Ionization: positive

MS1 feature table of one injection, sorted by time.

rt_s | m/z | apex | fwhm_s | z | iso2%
201 | 753.083 | 9.1e1 | 3 | - | -
201 | 996.092 | 6.3e1 | 3 | - | -
201 | 438.113 | 5.8e1 | 3 | - | -
201 | 866.209 | 4.8e1 | 2 | - | -
201 | 944.174 | 4.2e1 | 3 | - | -
202 | 208.061 | 1.5e2 | 3 | - | -
202 | 368.095 | 5.0e1 | 4 | - | -
202 | 449.059 | 5.5e1 | 4 | - | -
202 | 131.069 | 4.1e1 | 3 | - | -
203 | 321.102 | 4.2e1 | 3 | - | -
205 | 139.037 | 1.1e2 | 3 | - | -
205 | 404.150 | 1.0e2 | 3 | - | -
205 | 325.047 | 6.8e1 | 3 | - | -
205 | 233.982 | 4.9e1 | 4 | - | -
205 | 121.028 | 3.4e1 | 3 | - | -
206 | 440.036 | 1.4e2 | 3 | - | -
206 | 411.083 | 7.3e1 | 2 | - | -
209 | 120.042 | 6.1e1 | 3 | - | -
209 | 102.012 | 3.7e1 | 15 | - | -
211 | 457.110 | 3.5e1 | 7 | - | -
212 | 186.959 | 5.7e1 | 6 | - | -
212 | 369.115 | 1.1e2 | 3 | - | -
214 | 757.211 | 4.7e1 | 4 | - | -
214 | 202.126 | 3.5e1 | 6 | - | -
215 | 141.957 | 8.0e1 | 18 | - | -
216 | 353.131 | 5.0e1 | 4 | - | -
217 | 158.001 | 1.0e2 | 26 | - | -
219 | 128.950 | 7.3e1 | 27 | - | -
219 | 102.012 | 4.4e1 | 12 | - | -
221 | 111.981 | 3.4e1 | 9 | - | -
222 | 125.021 | 5.6e1 | 3 | - | -
223 | 353.128 | 1.1e2 | 4 | - | -
223 | 207.065 | 8.0e1 | 5 | - | -
224 | 440.143 | 1.2e2 | 2 | - | -
224 | 649.082 | 6.5e1 | 3 | 1 | -
224 | 648.067 | 6.0e1 | 3 | - | -
224 | 794.126 | 5.9e1 | 3 | 1 | -
224 | 372.112 | 4.2e1 | 3 | - | -
224 | 835.155 | 3.5e1 | 3 | - | -
225 | 356.112 | 1.5e2 | 3 | - | -
225 | 409.024 | 1.1e2 | 3 | - | -
225 | 477.982 | 5.0e1 | 4 | - | -
225 | 491.991 | 3.5e1 | 2 | - | -
225 | 344.112 | 5.0e1 | 3 | - | -
225 | 419.098 | 4.8e1 | 3 | - | -
225 | 210.060 | 4.2e1 | 3 | - | -
226 | 400.010 | 3.4e1 | 4 | - | -
229 | 487.047 | 1.4e2 | 4 | - | -
229 | 236.128 | 1.1e2 | 3 | - | -
229 | 227.077 | 6.2e1 | 3 | - | -
229 | 488.044 | 4.1e1 | 3 | - | -
229 | 371.220 | 3.6e1 | 3 | - | -
230 | 993.254 | 1.5e2 | 3 | 1 | -
230 | 792.235 | 1.1e2 | 3 | - | -
230 | 1212.273 | 9.7e1 | 3 | - | -
230 | 432.180 | 8.0e1 | 3 | - | -
230 | 599.151 | 6.7e1 | 4 | 2 | -
230 | 1380.384 | 6.3e1 | 2 | - | -
230 | 388.243 | 4.9e1 | 3 | - | -
230 | 233.081 | 4.5e1 | 3 | - | -
230 | 459.055 | 4.5e1 | 3 | - | -
230 | 163.059 | 4.3e1 | 2 | - | -
230 | 662.097 | 3.9e1 | 3 | - | -
230 | 663.113 | 3.4e1 | 4 | - | -
230 | 378.019 | 1.4e2 | 2 | - | -
230 | 673.120 | 1.1e2 | 3 | 1 | 32
230 | 797.210 | 1.1e2 | 3 | - | -
230 | 418.165 | 1.1e2 | 3 | 1 | 36
230 | 414.077 | 1.1e2 | 3 | - | -
230 | 1059.236 | 9.3e1 | 3 | - | -
230 | 606.632 | 6.5e1 | 3 | - | -
230 | 145.048 | 6.3e1 | 3 | - | -
230 | 373.111 | 5.7e1 | 3 | - | -
230 | 482.049 | 4.7e1 | 3 | - | -
230 | 573.133 | 4.4e1 | 2 | - | -
230 | 610.146 | 4.1e1 | 3 | - | -
230 | 406.094 | 3.7e1 | 3 | - | -
231 | 174.968 | 6.6e1 | 4 | - | -
231 | 923.133 | 4.9e1 | 4 | - | -
232 | 175.145 | 4.5e1 | 3 | - | -
232 | 384.131 | 4.0e1 | 2 | - | -
232 | 382.091 | 7.8e1 | 3 | - | -
232 | 1011.064 | 4.7e1 | 3 | - | -
232 | 269.057 | 4.6e1 | 4 | - | -
232 | 219.059 | 4.6e1 | 4 | - | -
232 | 739.199 | 4.1e1 | 6 | 1 | -
233 | 319.139 | 1.3e2 | 3 | - | -
233 | 423.075 | 1.1e2 | 3 | - | -
233 | 534.990 | 7.5e1 | 3 | 1 | 45
233 | 385.106 | 5.3e1 | 6 | - | -
233 | 531.987 | 5.2e1 | 3 | - | -
233 | 403.112 | 5.0e1 | 6 | - | -
233 | 517.011 | 4.2e1 | 2 | - | -
233 | 881.197 | 3.9e1 | 4 | - | -
233 | 783.209 | 5.9e1 | 3 | 1 | -
234 | 355.171 | 1.1e2 | 3 | 1 | -
234 | 443.130 | 4.4e1 | 3 | - | -
235 | 442.124 | 6.9e1 | 4 | - | -
235 | 227.161 | 3.5e1 | 3 | - | -
238 | 432.181 | 9.3e1 | 5 | - | -
238 | 741.221 | 9.2e1 | 4 | - | -
238 | 223.053 | 3.7e1 | 4 | - | -
238 | 665.107 | 1.4e2 | 3 | - | -
238 | 409.102 | 1.4e2 | 4 | - | -
238 | 795.218 | 1.3e2 | 4 | - | -
238 | 224.065 | 1.3e2 | 3 | - | -
238 | 386.112 | 1.2e2 | 4 | - | -
238 | 635.141 | 1.1e2 | 3 | 1 | -
238 | 811.148 | 9.1e1 | 3 | - | -
238 | 175.038 | 7.0e1 | 3 | - | -
238 | 611.159 | 5.7e1 | 4 | - | -
238 | 369.109 | 5.5e1 | 5 | - | -
238 | 1197.240 | 5.1e1 | 2 | 1 | -
239 | 433.108 | 6.5e1 | 3 | - | -
239 | 700.272 | 6.3e1 | 3 | - | -
239 | 810.120 | 4.8e1 | 3 | - | -
239 | 378.019 | 4.3e1 | 3 | - | -
239 | 242.100 | 3.8e1 | 4 | - | -
239 | 341.132 | 7.5e1 | 4 | - | -
240 | 538.175 | 5.2e1 | 6 | - | -
240 | 387.195 | 6.8e1 | 3 | - | -
240 | 443.124 | 6.2e1 | 4 | - | -
240 | 843.319 | 5.1e1 | 3 | - | -
241 | 191.141 | 9.7e1 | 3 | - | -
241 | 111.018 | 5.2e1 | 40 | - | -
242 | 191.032 | 8.1e1 | 3 | - | -
242 | 355.111 | 4.8e1 | 4 | - | -
242 | 977.389 | 3.5e1 | 4 | - | -
243 | 291.169 | 3.9e1 | 3 | - | -
244 | 141.958 | 7.8e1 | 92 | - | -
244 | 492.141 | 8.2e1 | 3 | - | -
249 | 191.030 | 3.5e1 | 4 | - | -
251 | 335.158 | 5.4e1 | 4 | - | -
252 | 158.001 | 1.1e2 | 36 | - | -
252 | 154.986 | 3.6e1 | 18 | - | -
252 | 186.954 | 6.6e1 | 21 | - | -
252 | 193.049 | 3.4e1 | 3 | - | -
253 | 484.176 | 1.0e2 | 4 | - | -
253 | 162.093 | 9.2e1 | 3 | - | -
255 | 433.107 | 1.2e2 | 3 | - | -
256 | 340.150 | 1.1e2 | 5 | - | -
256 | 377.042 | 9.4e1 | 3 | - | -
256 | 162.053 | 8.6e1 | 4 | - | -
256 | 231.047 | 7.3e1 | 4 | - | -
256 | 417.068 | 6.4e1 | 5 | - | -
256 | 699.161 | 4.1e1 | 3 | - | -
257 | 127.038 | 7.7e1 | 3 | - | -
257 | 345.114 | 3.8e1 | 4 | - | -
257 | 376.043 | 4.5e1 | 3 | - | -
261 | 162.092 | 4.4e1 | 3 | - | -
261 | 741.217 | 3.9e1 | 3 | - | -
262 | 575.170 | 6.7e1 | 4 | - | -
263 | 186.955 | 7.8e1 | 15 | 1 | -
263 | 315.130 | 4.1e1 | 2 | - | -
267 | 504.010 | 7.2e1 | 4 | - | -
267 | 154.988 | 3.8e1 | 14 | - | -
267 | 534.993 | 3.4e1 | 4 | - | -
268 | 130.062 | 7.8e1 | 3 | - | -
268 | 205.040 | 5.5e1 | 3 | - | -
268 | 406.034 | 3.5e1 | 4 | - | -
268 | 177.049 | 3.3e1 | 4 | - | -
268 | 110.096 | 7.9e1 | 3 | - | -
268 | 421.015 | 6.0e1 | 3 | - | -
268 | 206.050 | 5.0e1 | 3 | - | -
268 | 506.005 | 4.2e1 | 3 | - | -
269 | 412.212 | 7.4e1 | 2 | - | -
269 | 174.094 | 4.3e1 | 4 | - | -
272 | 102.012 | 4.8e1 | 36 | - | -
272 | 182.973 | 3.4e1 | 5 | - | -
273 | 207.135 | 9.3e1 | 2 | - | -
273 | 225.148 | 3.7e1 | 3 | - | -
275 | 186.955 | 8.1e1 | 18 | - | -
275 | 186.953 | 7.8e1 | 3 | - | -
275 | 632.071 | 4.1e1 | 4 | - | -
276 | 528.053 | 4.7e1 | 5 | - | -
278 | 130.965 | 9.3e1 | 52 | - | -
278 | 961.384 | 3.8e1 | 4 | - | -
280 | 503.181 | 1.2e2 | 4 | 1 | -
281 | 219.101 | 5.8e1 | 3 | - | -
282 | 113.963 | 1.4e2 | 62 | - | -
282 | 783.301 | 6.4e1 | 5 | - | -
283 | 130.006 | 6.4e1 | 53 | - | -
287 | 102.014 | 3.9e1 | 8 | - | -
287 | 436.175 | 3.7e1 | 3 | - | -
288 | 325.103 | 4.2e1 | 4 | - | -
289 | 158.001 | 1.0e2 | 25 | - | -
289 | 355.117 | 4.0e1 | 3 | - | -
293 | 350.004 | 1.2e2 | 6 | - | -
293 | 426.153 | 8.7e1 | 4 | - | -
293 | 1143.214 | 7.7e1 | 2 | - | -
293 | 229.972 | 7.4e1 | 3 | - | -
293 | 351.010 | 7.1e1 | 7 | - | -
293 | 803.124 | 4.7e1 | 4 | 1 | -
293 | 743.072 | 4.5e1 | 4 | - | -
293 | 776.083 | 3.9e1 | 3 | 1 | -
293 | 1038.265 | 8.1e1 | 3 | - | -
293 | 413.014 | 7.6e1 | 5 | - | -
293 | 619.070 | 7.5e1 | 5 | - | -
293 | 739.077 | 6.9e1 | 5 | - | -
293 | 531.105 | 6.7e1 | 4 | - | -
